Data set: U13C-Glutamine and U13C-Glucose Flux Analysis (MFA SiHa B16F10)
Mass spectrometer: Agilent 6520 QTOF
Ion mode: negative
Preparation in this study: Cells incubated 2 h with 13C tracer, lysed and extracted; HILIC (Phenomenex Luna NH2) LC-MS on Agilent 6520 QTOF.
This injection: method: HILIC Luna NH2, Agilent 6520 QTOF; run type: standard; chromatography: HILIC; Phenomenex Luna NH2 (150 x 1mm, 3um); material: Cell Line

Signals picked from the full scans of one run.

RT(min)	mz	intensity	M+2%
17.41	336.997	2.1e3	-
17.41	354.858	1.4e3	-
17.41	260.921	1.3e3	-
17.41	517.037	1.2e3	-
17.41	477.839	1.1e3	-
17.41	278.925	9.6e2	-
17.43	175.951	1.9e3	-
17.43	78.962	1.3e3	-
17.43	369.010	1.3e3	-
17.43	374.857	1.3e3	-
17.43	432.828	1.2e3	-
17.43	331.905	1.0e3	-
17.43	345.012	9.7e2	-
17.45	416.870	2.4e3	-
17.45	285.053	2.2e3	-
17.45	293.894	2.1e3	-
17.45	408.882	1.9e3	26
17.45	438.971	1.6e3	-
17.45	340.983	1.4e3	-
17.46	235.917	2.2e3	-
17.46	176.940	1.9e3	-
17.46	288.952	1.5e3	-
17.46	434.973	1.4e3	-
17.46	261.129	1.4e3	-
17.46	462.959	1.3e3	-
17.46	332.901	1.3e3	-
17.48	449.289	1.3e3	-
17.48	296.884	1.1e3	-
17.48	305.050	1.0e3	-
17.48	417.268	9.7e2	-
17.50	293.891	2.4e3	-
17.50	312.983	2.1e3	-
17.50	404.234	1.5e3	-
17.50	314.965	1.2e3	-
17.50	238.871	1.0e3	-
17.53	285.049	2.0e3	-
17.53	441.870	1.8e3	-
17.53	277.125	1.2e3	-
17.55	196.914	2.1e3	-
17.55	193.055	2.0e3	-
